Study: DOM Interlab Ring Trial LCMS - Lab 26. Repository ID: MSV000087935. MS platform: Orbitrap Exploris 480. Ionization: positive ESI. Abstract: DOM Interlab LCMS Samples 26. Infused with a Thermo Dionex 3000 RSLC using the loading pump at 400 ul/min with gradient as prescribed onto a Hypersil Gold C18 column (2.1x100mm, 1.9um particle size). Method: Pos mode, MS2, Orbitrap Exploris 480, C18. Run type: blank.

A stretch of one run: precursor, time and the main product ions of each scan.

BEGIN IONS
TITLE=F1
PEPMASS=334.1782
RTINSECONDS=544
165.055 100
166.058 90
202.078 20
203.083 4
END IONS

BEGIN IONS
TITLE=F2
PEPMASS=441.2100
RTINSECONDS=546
97.065 4
123.042 15
123.081 5
137.057 7
165.053 3
195.099 4
197.079 4
202.078 100
203.082 17
237.109 7
309.165 4
311.147 7
382.259 3
399.449 3
441.209 12
END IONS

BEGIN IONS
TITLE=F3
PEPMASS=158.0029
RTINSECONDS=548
46.029 2
57.070 2
78.997 3
97.008 14
102.091 17
106.992 35
125.003 100
130.008 10
148.019 25
158.003 12
END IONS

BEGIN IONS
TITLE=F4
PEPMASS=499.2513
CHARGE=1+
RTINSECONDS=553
97.065 3
123.042 12
123.047 2
123.080 2
125.021 3
137.057 6
177.089 3
181.084 3
202.078 100
203.082 14
230.257 2
235.132 5
251.126 3
255.120 3
309.167 5
311.146 3
499.253 12
END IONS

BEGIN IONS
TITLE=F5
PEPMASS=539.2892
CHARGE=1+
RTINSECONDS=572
57.070 10
71.085 12
73.028 12
81.070 8
83.085 9
85.028 10
85.101 8
95.085 18
99.044 9
109.028 19
109.101 9
111.044 21
123.042 6
123.117 9
127.039 13
132.995 8
191.001 15
202.078 100
203.083 23
239.237 37
313.274 23
539.285 90
END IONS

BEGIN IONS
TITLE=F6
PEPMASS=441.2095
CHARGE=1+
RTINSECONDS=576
54.914 3
65.960 3
95.086 3
123.042 14
123.081 4
137.058 7
161.023 3
181.084 5
197.078 4
202.078 100
203.082 16
237.110 4
269.259 3
307.161 3
311.147 4
433.031 3
441.208 14
END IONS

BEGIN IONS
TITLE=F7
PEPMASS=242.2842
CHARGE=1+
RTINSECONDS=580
71.085 2
128.166 2
202.078 100
203.081 16
242.284 29
END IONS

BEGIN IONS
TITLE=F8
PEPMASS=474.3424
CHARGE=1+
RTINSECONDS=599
55.892 3
63.041 2
70.991 3
72.044 4
85.953 3
97.065 5
99.044 4
105.886 3
118.050 34
161.138 3
202.078 100
203.083 18
407.682 3
435.420 3
474.344 6
END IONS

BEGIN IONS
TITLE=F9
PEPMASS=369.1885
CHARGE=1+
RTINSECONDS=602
86.096 2
95.085 3
97.065 2
99.044 3
109.101 5
123.042 8
123.080 6
123.117 2
137.057 3
141.091 2
177.089 2
179.105 3
181.084 6
183.063 3
202.078 52
203.083 6
237.110 4
255.120 2
295.152 2
324.326 100
369.189 32
END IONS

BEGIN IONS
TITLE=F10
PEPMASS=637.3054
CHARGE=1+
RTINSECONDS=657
87.923 3
90.991 3
123.081 3
130.031 3
181.082 3
190.991 3
202.078 100
203.081 21
251.937 3
280.136 3
508.423 3
527.185 4
542.082 3
583.250 9
607.340 5
END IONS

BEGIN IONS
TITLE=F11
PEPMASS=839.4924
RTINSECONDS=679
95.085 3
97.101 2
109.101 2
135.116 1
198.935 1
202.078 41
203.083 5
265.253 2
270.986 6
290.321 1
301.211 4
313.274 10
314.277 8
329.029 7
339.289 8
340.293 7
540.294 2
577.522 3
578.523 10
583.252 43
583.311 2
839.491 100
END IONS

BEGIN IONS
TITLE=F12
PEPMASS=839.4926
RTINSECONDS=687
95.085 1
97.101 1
99.887 1
202.078 19
203.082 3
239.237 1
270.986 2
298.311 1
301.211 1
313.273 5
314.277 3
329.028 3
339.289 4
340.293 3
343.350 1
349.859 1
540.289 1
577.520 2
578.523 6
583.252 28
806.218 1
839.491 100
END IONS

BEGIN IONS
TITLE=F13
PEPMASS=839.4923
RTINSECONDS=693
95.086 1
123.116 1
202.078 11
203.081 3
263.280 1
270.986 3
286.981 1
288.996 1
301.211 2
313.275 2
314.277 2
329.028 5
339.289 2
340.292 2
540.293 1
578.521 3
583.252 26
583.311 1
606.873 1
839.492 100
END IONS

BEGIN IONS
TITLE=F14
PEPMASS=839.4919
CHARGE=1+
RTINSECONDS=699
202.078 17
203.082 4
270.986 6
301.211 2
313.273 1
314.278 1
329.028 6
339.290 1
481.314 1
578.522 1
583.252 41
839.491 100
END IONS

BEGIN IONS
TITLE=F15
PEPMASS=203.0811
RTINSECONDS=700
47.915 8
119.085 8
133.101 8
145.102 7
147.117 9
157.102 6
159.117 5
161.096 10
161.133 12
172.994 4
175.112 10
185.132 10
203.081 100
END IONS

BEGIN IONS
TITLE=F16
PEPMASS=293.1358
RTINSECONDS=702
69.070 3
109.101 5
121.101 4
123.042 2
123.080 10
123.117 4
131.910 3
149.133 3
173.946 3
179.068 5
191.105 3
202.078 100
203.081 14
205.084 3
205.120 2
235.094 10
235.131 6
293.136 71
END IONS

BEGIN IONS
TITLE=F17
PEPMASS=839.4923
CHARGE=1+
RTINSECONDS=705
202.078 16
203.082 3
270.986 3
301.211 3
329.028 5
481.315 1
583.252 32
583.312 1
839.492 100
END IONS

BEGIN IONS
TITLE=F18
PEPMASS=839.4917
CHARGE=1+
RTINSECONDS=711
202.078 15
203.081 3
229.739 1
270.986 3
288.995 1
301.211 1
329.028 4
481.311 1
583.252 23
632.143 1
839.492 100
END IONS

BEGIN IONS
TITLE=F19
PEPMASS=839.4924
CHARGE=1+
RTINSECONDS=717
123.081 1
202.078 14
203.081 3
270.986 3
288.996 1
301.212 2
329.028 4
583.252 28
839.492 100
END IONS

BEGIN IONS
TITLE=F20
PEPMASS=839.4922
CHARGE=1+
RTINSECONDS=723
202.078 14
203.083 2
270.986 3
301.211 2
329.028 5
481.313 1
583.252 31
839.491 100
END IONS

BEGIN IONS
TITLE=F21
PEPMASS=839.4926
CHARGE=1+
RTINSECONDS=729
202.078 15
203.081 2
270.986 2
288.996 1
301.211 1
329.028 3
340.295 1
456.031 1
578.522 1
583.252 25
583.311 1
796.328 1
839.492 100
END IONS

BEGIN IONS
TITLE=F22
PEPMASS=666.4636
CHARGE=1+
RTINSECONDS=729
202.078 68
203.081 11
311.294 5
328.082 4
329.085 3
383.140 3
384.145 15
385.148 18
386.149 10
440.207 26
441.210 51
442.213 36
495.267 4
496.269 33
497.273 100
498.275 94
552.334 6
553.336 32
554.338 63
609.397 17
610.401 68
666.464 47
END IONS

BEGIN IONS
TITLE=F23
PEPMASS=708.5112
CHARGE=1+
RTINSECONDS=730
97.928 3
202.078 59
203.082 13
329.967 2
383.140 4
410.785 3
431.392 3
439.203 26
495.266 80
551.328 51
607.391 63
663.454 100
685.336 3
708.511 7
END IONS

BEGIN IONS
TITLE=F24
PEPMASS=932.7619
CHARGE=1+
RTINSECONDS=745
137.097 4
158.984 3
202.078 100
203.082 14
270.316 32
396.478 3
492.059 4
504.142 3
822.421 3
880.532 3
END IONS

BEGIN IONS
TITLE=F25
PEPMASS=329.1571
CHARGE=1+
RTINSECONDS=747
68.965 3
80.023 5
95.047 4
95.085 3
97.065 3
123.042 9
123.081 4
128.146 3
137.057 10
138.065 3
181.084 5
182.887 3
183.063 12
197.079 10
202.078 100
203.081 16
255.120 14
329.157 67
END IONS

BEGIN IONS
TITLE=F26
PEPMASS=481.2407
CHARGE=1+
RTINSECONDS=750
83.085 3
95.085 3
123.042 14
137.058 6
193.084 5
202.078 100
203.082 17
223.094 5
235.131 4
237.110 7
238.991 3
251.126 8
267.121 4
277.140 5
295.151 6
423.200 3
465.042 3
481.241 45
END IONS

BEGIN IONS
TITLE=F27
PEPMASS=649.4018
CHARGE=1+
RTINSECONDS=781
123.123 3
167.928 3
202.078 91
203.082 16
369.089 29
425.151 44
481.213 64
537.276 100
562.001 3
593.338 70
649.405 27
END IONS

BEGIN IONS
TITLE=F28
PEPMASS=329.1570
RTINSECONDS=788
80.112 2
87.957 2
111.081 3
113.060 4
123.042 10
131.017 3
137.057 11
138.065 3
181.084 6
183.063 13
197.078 8
202.078 100
203.081 17
207.863 2
235.197 3
239.088 4
255.120 20
329.156 74
END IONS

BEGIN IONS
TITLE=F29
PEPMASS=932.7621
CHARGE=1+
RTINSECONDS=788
144.980 3
202.078 100
203.081 15
266.706 3
270.316 37
275.306 3
326.695 2
342.136 3
413.794 3
629.420 4
830.866 3
END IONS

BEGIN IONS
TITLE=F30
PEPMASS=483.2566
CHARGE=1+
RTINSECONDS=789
89.060 4
109.101 4
123.042 18
123.081 5
137.057 8
181.084 6
195.100 9
202.078 100
203.081 14
207.100 3
209.079 7
235.130 6
237.110 11
253.142 3
267.119 4
277.143 6
283.175 5
293.135 4
295.152 9
353.192 5
423.272 7
483.256 53
END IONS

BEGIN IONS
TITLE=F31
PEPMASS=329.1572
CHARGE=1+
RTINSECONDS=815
74.983 3
80.023 4
95.047 5
97.065 4
109.101 3
113.060 4
123.042 14
123.081 4
137.057 16
138.065 6
181.084 6
183.063 18
195.100 4
197.078 12
202.078 100
203.083 10
255.120 30
258.071 3
329.156 93
END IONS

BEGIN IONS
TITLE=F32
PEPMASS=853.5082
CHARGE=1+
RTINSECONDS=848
202.078 5
203.085 1
270.986 3
301.211 1
315.227 1
329.028 4
583.253 17
597.269 12
853.509 100
END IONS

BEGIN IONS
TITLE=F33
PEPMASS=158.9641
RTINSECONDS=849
64.977 95
90.977 100
121.966 9
131.086 5
135.982 14
144.093 3
144.982 4
158.964 21
END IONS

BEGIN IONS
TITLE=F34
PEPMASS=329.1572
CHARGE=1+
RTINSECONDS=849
62.982 2
64.016 3
73.050 3
80.023 5
80.948 4
82.945 3
109.893 2
113.060 2
123.042 16
123.080 4
137.057 15
137.096 3
138.065 5
181.083 10
183.063 16
197.079 16
202.078 64
203.081 7
255.120 29
261.913 3
268.263 4
329.157 100
END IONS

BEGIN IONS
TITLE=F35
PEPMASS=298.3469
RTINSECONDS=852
57.931 3
58.965 3
59.996 3
113.964 3
149.030 3
153.151 3
170.933 3
189.885 6
191.171 3
202.078 100
203.083 18
219.888 6
233.925 4
242.904 3
247.883 4
251.885 11
251.925 4
274.902 13
275.876 6
298.347 19
END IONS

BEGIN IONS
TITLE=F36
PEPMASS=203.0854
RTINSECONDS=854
47.015 15
67.971 16
91.062 19
107.926 17
111.968 100
113.964 20
115.979 19
129.979 62
131.974 22
133.975 78
135.991 20
152.927 15
152.995 92
157.101 19
158.985 25
159.969 21
171.800 14
179.980 18
180.870 16
182.923 17
185.133 32
END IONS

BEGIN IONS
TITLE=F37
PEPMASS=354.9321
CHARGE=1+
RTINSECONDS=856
165.165 3
202.078 100
203.071 3
203.083 17
205.932 3
218.904 4
246.898 4
290.890 7
308.900 60
326.911 10
331.916 20
END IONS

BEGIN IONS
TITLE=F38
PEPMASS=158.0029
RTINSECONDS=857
78.997 4
97.008 10
106.992 32
120.024 3
125.002 100
130.008 11
148.018 25
158.003 13
END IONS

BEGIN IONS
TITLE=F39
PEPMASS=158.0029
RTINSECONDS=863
78.997 4
97.008 10
106.992 35
114.971 2
125.002 100
130.008 7
148.019 21
158.003 12
END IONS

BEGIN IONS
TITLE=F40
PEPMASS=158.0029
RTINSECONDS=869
78.997 3
97.008 11
106.992 30
114.972 3
125.002 100
130.008 5
148.018 16
158.003 12
END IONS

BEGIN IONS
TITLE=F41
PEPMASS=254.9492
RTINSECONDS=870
79.076 3
83.065 3
111.044 4
121.966 13
123.964 13
128.865 7
144.982 5
152.938 3
177.091 4
179.107 4
187.902 13
195.139 5
202.078 100
203.084 21
210.918 4
213.922 7
231.891 34
237.149 3
254.948 6
END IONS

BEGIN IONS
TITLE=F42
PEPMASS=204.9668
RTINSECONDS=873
96.961 5
104.987 3
113.964 7
114.972 31
121.880 3
126.837 3
131.085 3
131.974 4
132.982 13
137.988 5
154.990 4
159.117 3
176.972 39
194.982 16
202.078 100
203.082 16
END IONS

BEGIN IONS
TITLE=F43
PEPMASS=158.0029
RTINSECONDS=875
78.997 4
97.008 11
106.992 33
125.003 100
130.008 4
148.018 12
158.003 11
END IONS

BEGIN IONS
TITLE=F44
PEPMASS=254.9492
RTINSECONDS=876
62.018 2
121.966 17
123.964 7
128.865 5
135.117 4
137.096 3
169.933 3
179.107 3
187.902 18
191.107 3
195.139 5
202.078 100
203.083 14
210.918 3
211.147 2
213.923 8
231.891 19
END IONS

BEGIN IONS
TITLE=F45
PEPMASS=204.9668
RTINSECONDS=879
47.053 3
54.009 4
113.964 3
114.971 29
132.982 9
135.081 3
141.858 3
163.111 3
163.940 3
176.972 25
181.951 5
194.982 13
202.078 100
203.085 21
END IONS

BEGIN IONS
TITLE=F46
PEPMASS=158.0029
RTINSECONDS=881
78.997 4
97.008 10
106.992 32
114.972 2
125.003 100
130.008 4
148.019 9
158.003 10
END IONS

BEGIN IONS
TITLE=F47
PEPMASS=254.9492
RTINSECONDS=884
52.893 3
56.890 3
121.966 15
123.964 11
128.865 6
133.907 3
144.982 3
146.981 5
177.127 3
187.902 14
195.102 5
202.078 100
203.085 22
213.923 6
231.891 23
236.939 4
244.142 3
END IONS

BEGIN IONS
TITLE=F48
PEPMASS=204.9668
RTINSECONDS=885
62.016 2
64.922 2
109.065 2
114.972 16
132.982 6
145.101 2
159.117 3
163.941 3
176.972 14
194.983 9
202.078 100
203.085 20
END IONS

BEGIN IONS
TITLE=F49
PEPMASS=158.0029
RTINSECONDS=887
78.997 3
97.008 9
106.992 29
114.972 2
125.002 100
130.008 2
148.019 6
158.003 10
END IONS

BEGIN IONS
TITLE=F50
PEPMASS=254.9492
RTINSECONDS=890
71.053 4
97.065 5
109.101 4
111.117 3
121.966 11
123.964 10
123.982 4
128.865 11
135.117 4
137.096 4
187.902 11
195.102 4
195.139 8
200.077 3
202.078 100
203.084 21
209.191 3
213.922 8
231.892 19
231.933 4
233.175 3
237.765 3
END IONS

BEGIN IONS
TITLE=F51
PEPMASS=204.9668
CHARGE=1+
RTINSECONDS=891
114.971 21
132.982 6
147.080 4
149.133 4
163.112 5
176.972 17
194.983 11
202.078 100
203.083 24
END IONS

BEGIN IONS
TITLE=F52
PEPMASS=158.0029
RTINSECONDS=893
78.997 4
97.008 10
106.992 30
114.971 2
125.002 100
148.018 5
152.997 2
158.003 11
END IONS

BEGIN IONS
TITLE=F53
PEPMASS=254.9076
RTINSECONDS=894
73.882 3
95.086 3
109.065 4
111.044 4
121.966 11
123.964 12
128.865 7
135.117 4
137.096 4
144.982 5
146.875 4
187.902 15
195.138 6
202.078 100
203.084 19
208.876 5
209.117 4
213.923 9
231.892 30
231.933 4
254.908 4
END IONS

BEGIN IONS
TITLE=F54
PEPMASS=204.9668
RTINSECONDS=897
50.910 3
114.972 9
118.907 3
131.086 4
132.982 6
163.111 3
163.940 4
176.972 11
194.983 7
202.078 100
203.084 20
END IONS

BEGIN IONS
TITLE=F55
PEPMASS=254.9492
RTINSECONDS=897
92.003 3
97.064 4
111.044 5
121.966 10
123.081 4
123.964 11
128.865 7
146.981 3
153.091 3
167.055 3
167.107 4
187.902 10
195.102 4
195.138 5
202.078 100
203.086 23
208.876 4
213.923 9
223.767 3
227.005 3
231.891 28
END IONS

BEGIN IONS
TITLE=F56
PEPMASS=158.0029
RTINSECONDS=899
78.997 3
97.008 10
106.992 29
114.972 2
125.003 100
130.008 2
148.019 5
158.003 9
END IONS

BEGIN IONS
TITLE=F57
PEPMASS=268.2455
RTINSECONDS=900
70.954 4
73.047 7
77.042 6
83.081 3
83.951 3
91.057 10
93.037 10
136.062 4
175.151 4
202.078 100
203.085 20
221.905 5
245.230 17
247.055 3
260.961 3
END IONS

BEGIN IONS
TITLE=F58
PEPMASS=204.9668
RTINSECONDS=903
57.021 2
114.972 11
132.982 6
145.102 3
153.956 3
161.133 4
176.972 8
177.127 3
187.112 3
194.983 6
202.078 100
203.085 19
END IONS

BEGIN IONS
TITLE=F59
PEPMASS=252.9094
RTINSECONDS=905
83.085 3
85.041 2
95.085 3
119.086 3
121.101 3
121.966 23
123.080 3
126.866 6
138.164 2
144.982 5
185.904 17
195.100 4
197.117 4
202.078 100
203.083 18
206.878 4
229.893 17
244.811 3
252.909 4
END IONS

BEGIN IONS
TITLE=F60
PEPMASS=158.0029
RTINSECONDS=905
78.997 4
97.008 11
106.992 33
125.003 100
148.018 4
158.003 10
END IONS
